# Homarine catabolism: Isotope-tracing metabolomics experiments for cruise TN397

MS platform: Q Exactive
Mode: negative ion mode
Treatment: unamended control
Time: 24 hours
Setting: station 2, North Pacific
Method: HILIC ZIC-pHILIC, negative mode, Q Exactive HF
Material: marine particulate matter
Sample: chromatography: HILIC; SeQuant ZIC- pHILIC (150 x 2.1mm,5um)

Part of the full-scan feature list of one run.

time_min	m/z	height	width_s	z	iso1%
11.81	148.0509	3.7e5	29	-	-
11.81	122.0350	3.3e5	21	-	-
11.81	108.0193	2.2e5	10	-	-
11.81	61.0270	9.3e4	16	-	-
11.81	174.0781	7.9e4	6	-	-
11.81	203.0933	6.0e4	17	-	-
11.81	174.0667	6.0e4	28	-	-
11.81	135.9701	5.7e4	64	-	-
11.81	183.0672	5.6e4	24	-	-
11.81	179.0570	5.3e4	7	-	-
11.81	148.0621	5.0e4	9	-	-
11.82	116.9276	1.7e5	111	-	-
11.84	228.0698	5.4e4	10	-	-
11.84	257.9394	5.0e4	10	-	-
11.85	211.0375	5.6e5	10	-	-
11.85	61.0041	8.2e4	8	-	-
11.85	167.0570	5.3e4	15	-	-
11.87	346.0564	3.0e5	19	-	-
11.87	129.0297	6.4e4	51	-	-
11.87	61.0105	6.2e4	10	-	-
11.87	140.9647	5.6e4	9	-	-
11.89	61.0175	3.3e5	7	-	-
11.90	94.0036	5.9e4	11	-	-
11.92	131.0355	3.2e5	17	-	-
11.92	66.0085	2.6e5	13	-	-
11.92	101.0597	1.8e5	54	-	-
11.92	138.0665	1.5e5	14	-	-
11.92	174.0781	5.7e4	10	-	-
11.93	201.0779	5.4e4	24	-	-
11.93	126.0300	5.1e4	12	-	-
11.99	61.0167	5.6e5	12	-	-
12.03	188.0560	3.4e5	13	-	-
12.04	87.0189	8.0e4	76	-	-
12.04	208.0826	6.9e4	10	-	-
12.06	151.0617	5.7e4	32	-	-
12.07	61.9982	1.4e5	33	-	-
12.07	61.0367	7.5e4	12	-	-
12.07	397.9889	5.6e4	5	-	-
12.07	169.0977	4.9e4	21	-	-
12.09	257.9394	6.3e4	9	-	-
12.12	61.0174	5.2e5	5	-	-
12.12	237.1245	1.1e5	80	-	-
12.13	122.0350	3.2e5	14	-	-
12.13	320.0116	2.9e5	16	-	-
12.13	315.0692	2.0e5	14	-	-
12.13	488.1631	1.6e5	6	-	-
12.13	200.0569	7.7e4	18	-	-
12.15	341.1095	3.2e5	11	-	-
12.15	186.0254	2.0e5	20	-	-
12.15	202.0032	1.1e5	18	-	-
12.16	61.0021	2.3e5	5	-	-
12.16	168.0272	2.3e5	18	-	-
12.16	147.0422	9.1e4	15	-	-
12.18	315.0813	1.5e5	14	-	-
12.18	272.0547	1.3e5	10	-	-
12.18	61.0271	8.8e4	19	-	-
12.18	377.0863	7.3e4	10	-	-
12.18	337.0514	6.9e4	12	-	-
12.18	95.0604	5.2e4	37	-	-
12.18	115.0292	5.0e4	16	-	-
12.18	116.0344	4.8e4	40	-	-
12.19	61.0007	5.9e5	42	-	-
12.19	61.0360	1.0e5	38	-	-
12.19	331.0465	5.7e4	12	-	-
12.21	194.9966	1.1e5	11	-	-
12.21	94.0036	6.7e4	24	-	-
12.21	201.0779	6.2e4	16	-	-
12.21	157.0115	5.6e4	42	-	-
12.21	129.0185	5.1e4	33	-	-
12.21	191.0568	4.9e4	25	-	-
12.22	181.0138	1.4e5	13	-	-
12.22	214.0809	8.4e4	6	-	-
12.22	115.0503	5.6e4	29	-	-
12.24	101.0597	1.6e5	18	-	-
12.25	105.0448	4.8e5	39	-	-
12.25	61.0175	4.1e5	5	-	-
12.25	122.0350	3.4e5	7	-	-
12.25	255.2333	1.8e5	142	-	-
12.25	217.0829	1.2e5	15	-	-
12.25	174.0780	6.6e4	12	-	-
12.25	213.0892	5.9e4	6	-	-
12.25	174.0667	5.5e4	16	-	-
12.25	196.0626	5.1e4	13	-	-
12.25	80.0107	4.6e4	7	-	-
12.28	339.0370	6.3e4	6	-	-
12.28	98.9729	5.9e4	17	-	-
12.28	339.0250	5.2e4	9	-	-
12.31	166.0286	6.7e4	9	-	-
12.33	91.0389	6.0e4	129	-	-
12.36	208.9344	3.4e5	18	-	-
12.36	174.0880	1.5e5	8	-	-
12.36	173.9570	1.4e5	30	-	-
12.36	210.9315	1.3e5	16	-	-
12.36	174.9543	9.4e4	19	-	-
12.38	90.9703	6.0e5	54	-	-
12.38	160.0609	5.2e5	12	1	5
12.38	154.9467	3.3e5	31	-	-
12.38	131.0817	1.5e5	11	-	-
12.38	159.0294	1.0e5	24	-	-
12.38	61.0268	8.7e4	8	-	-
12.38	232.9247	8.5e4	28	-	-
12.44	174.0403	6.7e4	8	-	-
12.44	78.9657	4.9e4	35	-	-
12.47	78.9579	1.3e5	16	-	-
12.47	61.0267	7.9e4	7	-	-
12.48	88.0393	5.1e5	11	-	-
12.48	61.0019	2.2e5	9	-	-
12.48	182.0583	1.2e5	19	-	-
12.48	115.0026	9.1e4	10	-	-
12.50	82.0399	5.7e5	87	-	-
12.50	244.0594	1.5e5	18	-	-
12.50	154.0114	8.2e4	12	-	-
12.50	210.0593	6.2e4	72	-	-
12.50	205.0729	5.0e4	45	-	-
12.51	105.0447	4.5e5	5	-	-
12.51	86.0236	3.4e5	47	-	-
12.53	82.0287	5.9e5	6	-	-
12.53	76.9869	5.9e5	4	-	-
12.53	122.0350	4.1e5	11	-	-
12.53	172.0096	9.3e4	12	-	-
12.53	187.9873	5.4e4	13	-	-
12.55	91.0210	2.3e5	212	-	-
12.55	273.0386	4.7e4	8	-	-
12.56	117.0199	7.3e4	10	-	-
12.56	230.1048	5.8e4	15	-	-
12.56	155.0356	5.5e4	31	-	-
12.56	211.0735	4.8e4	9	-	-
12.56	176.0460	4.8e4	23	-	-
12.58	120.0557	5.7e5	33	-	-
12.58	105.0448	5.6e5	9	-	-
12.58	121.0510	4.8e5	27	-	-
12.58	130.0401	4.0e5	15	-	-
12.58	118.0401	3.8e5	14	-	-
12.58	93.0083	3.3e5	43	-	-
12.58	203.0935	7.5e4	21	-	-
12.58	61.0367	6.9e4	9	-	-
12.58	117.0448	6.2e4	58	-	-
12.58	92.9589	6.1e4	25	-	-
12.58	80.0107	5.4e4	23	-	-
12.59	158.0352	4.7e4	27	-	-
12.59	123.0302	4.7e4	31	-	-
12.61	150.9373	4.9e4	7	-	-
12.64	137.0711	5.6e4	25	-	-
12.64	149.0541	4.7e4	20	-	-
12.65	213.0890	9.0e4	28	-	-
12.65	199.0621	7.9e4	16	-	-
12.65	112.0394	6.5e4	12	-	-
12.65	97.0033	5.4e4	30	-	-
12.67	61.0167	5.4e5	5	-	-
12.67	61.0015	2.0e5	5	-	-
12.67	135.9442	1.7e5	57	-	-
12.67	76.9902	1.2e5	59	-	-
12.69	306.0502	1.1e5	12	-	-
12.69	134.9597	1.0e5	32	-	-
12.70	82.0399	4.9e5	4	-	-
12.70	61.0046	9.5e4	9	-	-
12.70	96.0444	5.6e4	25	-	-
12.70	243.1002	5.2e4	8	-	-
12.70	68.0243	5.1e4	16	-	-
12.70	61.0430	4.7e4	7	-	-
12.73	193.0719	1.3e5	14	-	-
12.73	134.0463	7.1e4	27	-	-
12.73	245.1146	5.7e4	9	-	-
12.73	115.0139	5.3e4	13	-	-
12.75	61.0358	1.0e5	27	-	-
12.75	137.0540	5.1e4	24	-	-
12.75	229.0845	5.0e4	10	-	-
12.78	61.0174	4.7e5	10	-	-
12.78	99.0553	5.0e4	16	-	-
12.78	167.0569	4.8e4	48	-	-
12.80	165.0187	1.4e5	11	-	-
12.80	135.0192	5.9e4	16	-	-
12.80	98.9729	4.9e4	14	-	-
12.81	76.9869	5.1e5	5	-	-
12.81	95.0240	4.3e5	28	-	-
12.81	61.0016	2.0e5	12	-	-
12.81	119.0241	1.6e5	23	-	-
12.81	188.0937	7.8e4	24	-	-
12.81	211.0736	6.0e4	23	-	-
12.81	165.0408	5.5e4	45	-	-
12.81	115.0503	5.3e4	64	-	-
12.81	157.0115	4.8e4	24	-	-
12.81	172.0703	4.7e4	7	-	-
12.83	104.0243	9.7e4	15	-	-
12.83	61.0101	5.0e4	20	-	-
12.84	171.0058	5.1e5	16	-	-
12.86	81.0447	5.6e5	57	-	-
12.86	131.0355	5.5e5	59	-	-
12.88	135.9701	5.2e4	56	-	-
12.88	176.0824	4.9e4	29	-	-
12.89	129.0184	1.2e5	15	-	-
12.91	73.0284	2.7e5	23	-	-
12.91	76.0028	2.1e5	22	-	-
12.91	113.0346	1.5e5	76	-	-
12.91	68.0242	6.6e4	12	-	-
12.91	231.0988	5.7e4	11	-	-
12.91	141.0296	5.1e4	9	-	-
12.95	606.0757	6.1e4	11	-	-
12.97	132.0195	5.7e4	39	-	-
12.97	118.0216	5.6e4	11	-	-
12.99	61.0175	4.4e5	6	-	-
12.99	123.0554	4.1e5	37	-	-
12.99	101.0597	1.7e5	115	-	-
12.99	99.0077	5.5e4	48	-	-
12.99	112.0506	4.7e4	11	-	-
13.00	121.0510	4.6e5	48	-	-
13.00	107.0370	8.2e4	11	-	-
13.00	341.1095	8.0e4	16	-	-
13.00	214.0807	6.7e4	55	-	-
13.00	164.0653	6.2e4	23	-	-
13.00	176.0459	5.5e4	8	-	-
13.02	275.1254	1.5e5	9	-	-
13.03	105.0448	5.9e5	17	-	-
13.03	167.9967	2.8e5	11	-	-
13.05	323.0291	1.5e5	14	-	-
13.05	158.0353	5.4e4	14	-	-
13.06	101.0234	3.0e5	12	-	-
13.09	81.0447	5.8e5	26	-	-
13.09	84.0444	5.6e4	52	-	-
13.09	243.1001	4.7e4	22	-	-
13.11	61.0040	9.1e4	39	-	-
13.11	415.1465	8.2e4	11	-	-
13.13	155.0356	6.6e4	13	-	-
13.14	159.0294	1.3e5	10	-	-
13.17	177.0400	4.2e5	12	1	11
13.17	61.0175	4.0e5	7	-	-
13.17	147.0556	4.9e4	12	-	-
13.19	230.1048	4.7e4	9	-	-
13.26	121.0591	5.2e4	51	-	-
13.30	61.0174	3.9e5	9	-	-
13.31	61.0270	7.6e4	8	-	-
13.31	180.0774	6.5e4	10	-	-
13.31	176.0459	5.1e4	16	-	-
13.33	122.0350	5.3e5	57	-	-
13.33	130.0401	4.9e5	57	1	8
13.33	124.0507	4.0e5	67	-	-
13.33	148.0621	7.3e4	9	-	-
13.33	158.0353	5.2e4	6	-	-
13.33	230.1048	5.1e4	6	-	-
13.33	98.9729	5.1e4	28	-	-
13.34	333.0599	7.9e4	10	-	-
13.34	205.0730	5.2e4	9	-	-
13.37	105.0448	5.9e5	11	-	-
13.37	123.0554	4.6e5	22	-	-
13.37	86.0236	4.1e5	61	-	-
13.37	97.0032	4.9e4	25	-	-
13.37	229.0843	4.8e4	11	-	-
13.39	61.0046	7.8e4	12	-	-
13.40	346.0565	7.8e4	11	-	-
13.42	133.0133	4.1e5	6	-	-
13.42	96.0444	5.8e4	7	-	-
13.44	113.0234	6.0e4	20	-	-
13.45	61.0096	4.7e4	6	-	-
13.51	165.0187	5.9e5	9	1	10
13.51	206.9523	4.7e4	34	-	-
13.53	322.0451	5.9e4	13	-	-
13.57	84.0080	1.9e5	172	-	-
13.57	229.0117	5.7e4	12	-	-
13.57	85.0032	5.1e4	14	-	-
13.59	134.0167	1.2e5	10	-	-
13.61	61.0430	6.2e4	6	-	-
13.61	115.0058	5.4e4	40	-	-
13.62	115.0027	2.1e5	15	-	-
13.62	144.0559	1.8e5	46	-	-
13.62	155.0356	6.3e4	8	-	-
13.62	84.0444	5.5e4	14	-	-
13.62	243.1000	5.2e4	23	-	-
13.62	160.0701	4.9e4	13	-	-
13.64	103.0026	3.4e5	11	-	-
13.65	61.0007	5.8e5	57	-	-
13.65	86.0236	4.7e5	19	-	-
13.65	94.0400	8.9e4	18	-	-
13.65	172.0510	5.9e4	25	-	-
13.65	115.0139	4.9e4	12	-	-
13.68	89.0233	1.6e5	49	-	-
13.70	135.9442	3.6e5	103	-	-
13.73	259.0229	7.5e4	11	-	-
13.73	182.0467	5.9e4	17	-	-
13.74	122.0350	5.8e5	16	-	-
13.74	137.9397	1.6e5	68	-	-
13.74	138.0300	1.3e5	29	-	-
13.74	117.0197	1.1e5	6	-	-
13.74	82.9598	7.7e4	38	-	-
13.74	93.0196	6.4e4	22	-	-
13.74	96.0444	6.4e4	60	-	-
13.74	135.9702	4.8e4	5	-	-
13.76	110.0431	1.8e5	68	-	-
13.76	100.0029	9.0e4	24	-	-
13.76	143.0705	4.7e4	5	-	-
13.78	107.0370	1.0e5	20	-	-
13.79	61.0357	1.0e5	10	-	-
13.79	239.1059	7.5e4	15	-	-
13.79	80.0107	5.8e4	31	-	-
13.79	214.0804	5.7e4	27	-	-
13.81	190.9744	6.8e4	65	-	-
13.81	103.9978	5.6e4	25	-	-
13.81	92.0130	5.2e4	18	-	-
13.81	162.0303	4.9e4	14	-	-
13.82	115.0291	8.8e4	22	-	-
13.82	225.0893	8.8e4	62	-	-
13.82	177.0412	7.2e4	49	-	-
13.84	61.0174	4.5e5	6	-	-
13.84	61.0025	1.7e5	4	-	-
13.84	117.0448	8.1e4	55	-	-
13.84	123.0303	6.1e4	30	-	-
13.84	230.1048	5.7e4	34	-	-
13.84	153.0298	5.2e4	17	-	-
13.84	237.0894	5.2e4	27	-	-
13.85	121.0509	6.0e5	14	-	-
13.85	118.0401	5.7e5	31	-	-
13.85	93.0083	4.2e5	37	-	-
13.85	144.0559	2.9e5	54	-	-
13.85	98.0237	2.8e5	76	-	-
13.85	116.0244	2.6e5	24	-	-
13.85	177.0777	2.6e5	54	-	-
13.85	89.0134	2.4e5	31	-	-
13.85	119.0605	1.7e5	17	-	-
13.85	117.0197	1.3e5	7	-	-
13.85	72.0079	1.2e5	63	-	-
13.85	229.0844	5.8e4	26	-	-
13.85	152.0822	4.7e4	9	-	-
13.87	164.0571	4.7e4	21	-	-
13.90	149.0542	6.9e4	34	-	-
13.90	218.1046	5.9e4	8	-	-
13.90	135.9700	5.1e4	9	-	-
13.91	187.0621	2.1e5	53	-	-
13.91	210.0593	8.4e4	36	-	-
13.91	115.0503	6.7e4	58	-	-
13.91	223.0739	5.4e4	16	-	-
13.91	83.0320	4.7e4	7	-	-
13.93	179.0556	3.5e5	10	-	-
13.93	133.0398	2.1e5	24	-	-
13.93	61.0271	1.0e5	21	-	-
13.93	203.0935	9.1e4	34	-	-
13.93	191.0571	8.8e4	49	-	-
13.93	135.0191	8.2e4	18	-	-
13.93	160.0702	6.6e4	12	-	-
13.93	139.0616	6.6e4	25	-	-
13.93	243.1001	6.5e4	36	-	-
13.93	157.0114	6.4e4	37	-	-
13.93	124.0588	5.2e4	22	-	-
13.93	289.0334	5.1e4	23	-	-
13.93	153.0661	4.9e4	15	-	-
13.95	188.0937	7.1e4	75	-	-
13.96	199.0621	7.9e4	30	-	-
13.96	176.0824	7.1e4	37	-	-
13.96	132.0387	6.1e4	50	-	-
13.98	61.0173	4.9e5	8	-	-
13.98	100.0393	1.6e5	71	-	-
13.98	117.0197	1.1e5	8	-	-
13.98	241.0120	1.1e5	9	-	-
13.98	242.1049	5.2e4	15	-	-
13.98	100.9982	4.9e4	27	-	-
13.98	112.0506	4.8e4	19	-	-
13.99	186.0781	3.2e5	57	-	-
13.99	249.9704	1.3e5	94	-	-
13.99	97.0033	6.6e4	55	-	-
13.99	164.0652	6.1e4	37	-	-
13.99	80.0243	6.1e4	38	-	-
13.99	137.0711	5.8e4	7	-	-
13.99	241.0845	5.0e4	29	-	-
14.01	75.9934	1.4e5	120	-	-
14.01	169.0513	8.7e4	53	-	-
14.01	138.0188	8.2e4	99	-	-
14.04	172.9763	8.3e4	45	-	-
14.04	61.0367	8.2e4	11	-	-
14.07	95.0604	1.0e5	35	-	-
14.07	141.0661	6.4e4	18	-	-
14.10	61.0362	1.1e5	30	-	-
14.10	158.0353	7.2e4	49	-	-
14.10	80.0107	4.7e4	9	-	-
14.10	123.0383	4.7e4	14	-	-
14.12	134.9810	8.1e4	36	-	-
14.12	214.0810	7.5e4	16	-	-
14.13	149.0348	5.5e4	26	-	-
14.13	108.0323	5.3e4	20	-	-
14.15	143.0355	8.9e4	11	-	-
14.15	155.0356	7.4e4	33	-	-
14.15	146.0461	5.6e4	14	-	-
14.15	118.0037	4.9e4	13	-	-
14.16	133.0591	1.4e5	44	-	-
14.16	210.0784	1.0e5	32	-	-
14.16	196.0625	8.0e4	38	-	-
14.16	115.0138	7.6e4	30	-	-
14.16	141.0297	6.2e4	63	-	-
14.18	107.0240	5.3e5	48	-	-
14.18	97.0396	4.3e5	60	-	-
14.18	162.0666	3.7e5	54	-	-
14.18	175.0620	3.7e5	54	-	-
14.18	149.0461	2.9e5	54	-	-
14.18	134.0715	2.1e5	54	-	-
14.18	108.0557	2.0e5	53	-	-
14.18	216.0890	1.5e5	30	-	-
14.18	150.0301	1.3e5	22	-	-
14.18	156.0560	1.3e5	12	-	-
14.18	184.0624	1.3e5	59	-	-
14.18	158.0717	1.1e5	49	-	-
14.18	191.0934	1.0e5	31	-	-
14.18	126.0300	8.4e4	14	-	-
14.18	213.0892	8.2e4	42	-	-
